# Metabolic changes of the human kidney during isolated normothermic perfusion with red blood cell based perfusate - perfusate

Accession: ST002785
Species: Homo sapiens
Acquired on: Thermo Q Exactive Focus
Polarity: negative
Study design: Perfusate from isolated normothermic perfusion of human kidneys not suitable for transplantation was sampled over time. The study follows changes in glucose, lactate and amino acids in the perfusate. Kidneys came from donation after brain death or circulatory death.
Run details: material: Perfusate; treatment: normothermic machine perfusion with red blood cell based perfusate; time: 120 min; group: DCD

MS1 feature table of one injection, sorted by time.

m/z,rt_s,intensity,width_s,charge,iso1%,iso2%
100.985,1228,1.8e5,252,-,-,-
76.970,1228,1.3e5,4,-,-,-
96.977,1228,1.5e5,4,-,-,-
96.985,1228,4.5e4,270,-,-,-
140.986,1229,5.2e4,24,-,-,-
119.000,1229,3.5e4,7,-,-,-
208.934,1229,2.4e5,139,-,-,-
304.078,1231,5.0e4,101,-,-,-
119.001,1231,3.4e4,15,-,-,-
140.986,1233,5.2e4,12,-,-,-
96.977,1234,1.5e5,4,-,-,-
125.900,1235,3.3e4,15,-,-,-
76.970,1236,1.3e5,5,-,-,-
96.977,1237,1.4e5,2,-,-,-
119.070,1237,3.4e4,17,-,-,-
232.924,1239,3.6e4,137,-,-,-
96.977,1240,1.6e5,3,-,-,-
76.970,1242,1.4e5,8,-,-,-
140.986,1242,4.9e4,6,-,-,-
96.977,1243,1.4e5,3,-,-,-
96.977,1245,1.3e5,2,-,-,-
577.136,1247,3.4e4,129,-,-,-
76.970,1248,1.4e5,10,-,-,-
140.986,1248,5.1e4,4,-,-,-
96.977,1250,1.4e5,4,-,-,-
144.975,1252,7.2e4,249,-,-,-
96.977,1254,1.5e5,6,-,-,-
140.986,1254,4.6e4,6,-,-,-
119.070,1258,3.0e4,9,-,-,-
96.977,1258,1.4e5,5,-,-,-
76.970,1258,1.4e5,2,-,-,-
143.915,1260,9.1e4,229,-,-,-
96.977,1266,1.4e5,2,-,-,-
140.986,1266,4.6e4,68,-,-,-
162.893,1270,3.9e4,274,-,-,-
96.977,1274,1.5e5,9,-,-,-
370.061,1274,1.5e5,207,-,-,-
308.060,1276,1.1e5,205,-,-,-
76.970,1278,1.4e5,20,-,-,-
96.977,1279,1.4e5,2,-,-,-
76.970,1280,1.4e5,3,-,-,-
96.977,1281,1.4e5,2,-,-,-
240.871,1282,4.7e4,152,-,-,-
96.977,1284,1.4e5,3,-,-,-
237.871,1287,3.5e4,144,-,-,-
234.872,1287,3.0e4,136,-,-,-
76.970,1288,1.4e5,11,-,-,-
96.977,1291,1.4e5,7,-,-,-
96.977,1297,1.3e5,4,-,-,-
76.970,1299,1.3e5,5,-,-,-
316.890,1301,6.5e4,151,-,-,-
96.977,1303,1.3e5,8,-,-,-
76.970,1305,1.4e5,82,-,-,-
238.870,1307,3.3e4,171,-,-,-
468.030,1308,5.3e4,152,-,-,-
96.977,1309,1.4e5,10,-,-,-
118.927,1309,8.3e4,237,-,-,-
188.965,1311,3.8e4,172,-,-,-
174.956,1314,5.1e4,3,-,-,-
174.956,1317,4.5e4,2,-,-,-
125.900,1317,3.2e4,6,-,-,-
174.956,1320,5.2e4,4,-,-,-
174.955,1322,3.6e4,12,-,-,-
404.014,1322,6.5e4,159,-,-,-
257.939,1322,3.4e4,143,-,-,-
163.008,1322,3.1e4,151,-,-,-
248.973,1323,2.0e5,172,-,-,-
336.898,1323,5.9e4,151,1,26,-
96.977,1324,1.3e5,5,-,-,-
199.170,1324,7.5e4,310,-,-,-
324.052,1325,6.2e4,153,-,-,-
174.956,1326,3.5e4,11,-,-,-
140.986,1328,3.9e4,5,-,-,-
198.954,1329,6.6e4,154,-,-,-
96.977,1331,1.2e5,6,-,-,-
123.989,1335,7.1e4,222,-,-,-
169.834,1335,7.6e4,104,-,-,-
140.986,1336,4.0e4,4,-,-,-
98.967,1337,7.7e4,156,-,-,-
214.047,1337,3.9e4,174,-,-,-
297.153,1339,3.2e4,119,-,-,-
205.160,1341,1.8e5,161,-,-,-
101.061,1348,1.0e5,211,-,-,-
119.061,1351,6.8e4,127,-,-,-
140.986,1351,4.5e4,18,-,-,-
146.025,1352,5.7e4,161,-,-,-
322.055,1353,1.5e5,150,-,-,-
129.092,1353,7.2e4,223,-,-,-
339.200,1353,4.7e4,135,-,-,-
269.248,1353,6.3e4,125,-,-,-
228.205,1353,3.1e4,121,-,-,-
137.072,1354,4.8e4,114,-,-,-
86.000,1354,1.0e5,167,-,-,-
111.020,1354,9.7e4,191,-,-,-
136.863,1354,3.2e4,91,-,-,-
394.868,1355,3.3e4,90,-,-,-
137.892,1357,3.2e4,71,-,-,-
96.977,1358,1.1e5,4,-,-,-
96.986,1359,7.5e4,146,-,-,-
214.071,1361,2.2e5,217,-,-,-
114.934,1361,1.2e5,244,-,-,-
84.009,1361,1.1e5,151,-,-,-
145.077,1361,1.1e5,151,-,-,-
270.088,1361,6.3e4,146,1,15,-
140.986,1361,4.1e4,8,-,-,-
150.075,1361,3.8e4,99,-,-,-
183.097,1361,7.0e4,104,-,-,-
294.831,1361,3.6e4,77,-,-,-
134.080,1361,3.2e4,114,-,-,-
167.837,1361,6.2e4,106,-,-,-
96.977,1362,1.1e5,2,-,-,-
81.046,1363,9.9e4,112,-,-,-
243.899,1363,8.5e4,101,-,-,-
171.831,1363,3.7e4,104,-,-,-
161.108,1363,9.2e4,125,-,-,-
116.010,1363,4.9e4,118,-,-,-
118.005,1363,4.0e4,146,-,-,-
83.033,1364,1.1e5,155,-,-,-
176.983,1365,8.8e4,247,-,-,-
178.963,1365,3.3e4,121,-,-,-
141.924,1366,5.0e4,92,-,-,-
221.067,1366,4.3e4,2,-,-,-
175.124,1367,5.5e4,138,-,-,-
209.130,1368,3.7e4,96,-,-,-
245.895,1368,3.5e4,90,-,-,-
151.051,1369,1.5e5,146,-,-,-
135.895,1369,1.2e5,103,-,-,-
96.977,1369,1.1e5,9,-,-,-
214.859,1369,4.7e4,90,-,-,-
298.913,1369,3.4e4,78,-,-,-
219.175,1371,1.0e5,181,-,-,-
210.088,1371,1.3e5,121,-,-,-
132.900,1371,6.6e4,104,-,-,-
131.061,1371,4.3e4,126,-,-,-
172.088,1372,9.3e4,161,-,-,-
159.075,1372,5.7e4,122,-,-,-
161.913,1373,1.3e5,115,-,-,-
196.853,1373,3.4e4,102,-,-,-
132.868,1374,1.4e5,121,-,-,-
276.931,1374,1.2e5,123,-,-,-
96.977,1374,1.1e5,4,-,-,-
258.921,1374,4.2e4,100,-,-,-
275.935,1374,3.5e4,96,-,-,-
158.956,1374,7.7e4,131,-,-,-
311.168,1374,7.6e4,140,-,-,-
325.184,1374,7.3e4,148,-,-,-
357.937,1374,4.8e4,57,-,-,-
319.152,1374,4.0e4,77,-,-,-
284.267,1375,2.5e5,125,-,-,-
281.248,1375,1.6e5,123,-,-,-
160.954,1375,7.6e4,136,-,-,-
257.240,1375,3.8e4,109,-,-,-
293.176,1375,3.5e4,142,-,-,-
227.202,1375,1.9e5,142,-,-,-
189.140,1375,8.4e4,148,-,-,-
134.865,1375,7.4e4,114,-,-,-
214.135,1376,2.7e5,179,1,13,-
206.942,1376,2.6e5,142,1,6,-
349.074,1376,1.8e5,137,-,-,-
217.854,1376,9.7e4,98,-,-,-
235.120,1376,4.6e4,101,-,-,-
194.093,1376,4.3e4,117,-,-,-
194.856,1376,4.1e4,103,-,-,-
241.217,1376,1.2e5,144,-,-,-
339.927,1377,3.3e4,77,-,-,-
101.981,1377,3.3e4,69,-,-,-
148.096,1377,8.9e4,134,-,-,-
248.080,1378,3.7e4,11,-,-,-
134.973,1378,8.6e4,154,-,-,-
96.977,1379,1.1e5,5,-,-,-
160.935,1379,4.8e4,66,-,-,-
126.905,1379,3.7e4,132,-,-,-
123.056,1379,2.1e5,138,-,-,-
135.093,1379,9.3e4,109,-,-,-
164.091,1379,4.1e4,115,-,-,-
161.072,1379,3.4e4,123,-,-,-
141.067,1379,3.1e4,92,-,-,-
221.104,1379,1.6e5,123,-,-,-
253.217,1379,1.1e5,123,-,-,-
201.122,1379,6.1e4,159,-,-,-
180.078,1379,4.3e4,115,-,-,-
192.078,1379,4.2e4,110,-,-,-
282.252,1379,3.4e4,86,-,-,-
371.055,1379,3.0e4,60,-,-,-
146.966,1380,2.6e5,59,-,-,-
140.986,1380,4.2e4,18,-,-,-
96.977,1392,4.0e4,8,-,-,-
322.055,1400,1.3e5,23,-,-,-
96.977,1402,5.8e4,12,-,-,-
232.924,1404,1.1e5,2,-,-,-
243.899,1404,5.5e4,9,-,-,-
173.957,1404,5.1e4,12,1,14,-
154.947,1404,4.7e4,9,-,-,-
232.979,1404,4.0e4,2,-,-,-
310.902,1404,3.3e4,3,-,-,-
133.066,1405,1.2e5,13,1,9,-
114.936,1405,3.1e4,9,-,-,-
124.984,1406,3.6e4,8,-,-,-
201.906,1407,9.1e4,8,-,-,-
350.076,1407,3.3e4,9,-,-,-
316.779,1407,6.7e4,6,1,34,-
162.914,1408,6.0e4,8,-,-,-
316.890,1408,5.3e4,9,-,-,-
324.052,1408,4.9e4,24,-,-,-
405.015,1408,4.0e4,9,-,-,-
234.820,1408,3.2e4,7,-,-,-
83.025,1408,8.6e4,8,-,-,-
295.831,1408,6.6e4,7,-,-,-
106.041,1408,3.7e4,8,-,-,-
220.179,1408,3.5e4,22,-,-,-
187.051,1409,9.2e4,22,1,13,-
394.867,1409,4.9e4,9,1,24,21
248.080,1409,4.5e4,3,-,-,-
118.933,1409,4.2e4,9,-,-,-
101.981,1409,3.7e4,9,-,-,-
84.009,1409,4.6e4,12,-,-,-
214.859,1410,1.2e5,8,-,-,-
156.921,1410,4.0e4,9,-,-,-
217.854,1410,2.8e5,8,1,5,3
294.831,1410,2.4e5,7,-,-,-
219.175,1410,2.1e5,23,-,-,-
404.014,1410,2.0e5,8,-,-,-
218.852,1410,6.6e4,8,-,-,-
357.937,1410,4.0e4,11,-,-,-
371.055,1410,3.1e4,9,-,-,-
159.939,1410,3.1e4,9,-,-,-
149.108,1410,2.5e5,13,1,9,-
114.934,1410,2.3e5,8,-,-,-
135.895,1410,2.1e5,7,-,-,-
158.072,1410,1.9e5,9,1,10,-
195.906,1410,1.8e5,11,-,-,-
163.087,1410,1.6e5,13,-,-,-
200.119,1410,1.6e5,9,1,11,-
149.072,1410,1.5e5,12,1,9,-
118.927,1410,1.5e5,8,-,-,-
109.041,1410,1.3e5,10,-,-,-
133.077,1410,1.1e5,11,-,-,-
138.013,1410,1.1e5,9,-,-,-
85.999,1410,1.1e5,8,-,-,-
95.980,1410,1.1e5,25,-,-,-
123.056,1410,1.1e5,8,-,-,-
76.970,1410,9.9e4,19,-,-,-
132.900,1410,9.8e4,7,-,-,-
272.883,1410,9.7e4,10,-,-,-
158.939,1410,9.3e4,8,-,-,-
160.935,1410,9.2e4,8,-,-,-
96.970,1410,9.2e4,21,-,-,-
101.061,1410,9.0e4,9,-,-,-
87.045,1410,7.9e4,12,-,-,-
81.046,1410,7.6e4,16,-,-,-
96.977,1410,7.6e4,7,-,-,-
152.035,1410,7.5e4,13,-,-,-
214.135,1410,7.4e4,9,1,16,-
115.076,1410,6.4e4,8,-,-,-
112.985,1410,6.4e4,9,-,-,-
151.051,1410,6.2e4,18,-,-,-
221.104,1410,6.1e4,10,-,-,-
137.892,1410,5.6e4,7,-,-,-
192.911,1410,5.5e4,11,-,-,-
115.921,1410,5.3e4,9,-,-,-
86.025,1410,4.1e4,7,-,-,-
123.902,1410,3.9e4,11,-,-,-
196.903,1410,3.6e4,11,-,-,-
143.915,1410,3.5e4,7,-,-,-
111.020,1410,3.4e4,11,-,-,-
98.967,1410,3.3e4,21,-,-,-
145.077,1410,3.3e4,10,-,-,-
141.924,1410,3.3e4,3,-,-,-
161.108,1410,3.2e4,9,-,-,-
189.140,1410,3.2e4,11,-,-,-
123.989,1410,3.2e4,9,-,-,-
172.088,1410,3.0e4,4,-,-,-
305.082,1411,2.7e5,2,1,21,6
151.040,1411,2.3e5,2,-,-,-
229.051,1411,1.7e5,2,1,14,-
137.024,1411,1.5e5,2,-,-,-
197.061,1411,8.2e4,1,-,-,-
118.030,1411,7.8e4,1,-,-,-
397.108,1411,6.0e4,2,1,28,-
243.066,1411,5.5e4,2,-,-,-
289.087,1411,5.4e4,2,-,-,-
149.061,1411,4.6e4,2,-,-,-
227.071,1411,4.6e4,2,-,-,-
381.113,1411,4.4e4,2,-,-,-
136.040,1411,3.4e4,4,-,-,-
163.040,1411,3.2e4,2,-,-,-
150.056,1411,3.1e4,2,-,-,-
232.925,1411,4.8e4,2,-,-,-
255.233,1414,1.5e5,4,1,16,-
172.958,1414,7.0e4,3,-,-,-
186.104,1414,3.9e4,3,1,11,-
166.054,1414,3.5e4,3,-,-,-
94.981,1419,8.2e4,15,-,-,-
82.030,1419,4.3e4,13,1,5,-
166.054,1419,3.2e4,20,-,-,-
213.078,1425,4.8e4,34,-,-,-
155.002,1429,2.3e5,33,-,-,-
283.264,1432,8.3e4,35,-,-,-
82.030,1432,3.2e4,8,-,-,-
73.029,1432,3.1e4,11,-,-,-
146.966,1436,1.3e5,28,-,-,-
346.099,1436,1.0e5,34,1,11,-
161.913,1436,6.5e4,36,-,-,-
349.074,1436,1.0e5,33,-,-,-
244.897,1440,1.4e5,23,-,-,-
245.895,1446,2.3e5,26,1,4,13
133.066,1451,7.7e4,3,-,-,-
155.002,1452,1.5e5,4,-,-,-
124.984,1453,3.3e4,2,-,-,-
155.002,1463,1.2e5,2,1,3,3
146.966,1463,6.1e4,2,-,-,-
248.973,1467,2.4e5,2,1,2,-
245.895,1473,1.5e5,2,-,-,-
212.075,1473,1.4e5,2,1,11,5
155.002,1473,1.0e5,3,-,-,-
244.897,1473,9.0e4,2,1,5,7
349.074,1473,4.4e4,2,1,9,10
146.966,1473,4.0e4,2,-,-,-
243.899,1487,9.7e4,4,-,-,-
248.973,1487,9.4e4,3,-,-,-
212.075,1487,5.9e4,3,1,8,5
245.895,1487,3.7e4,3,-,-,-
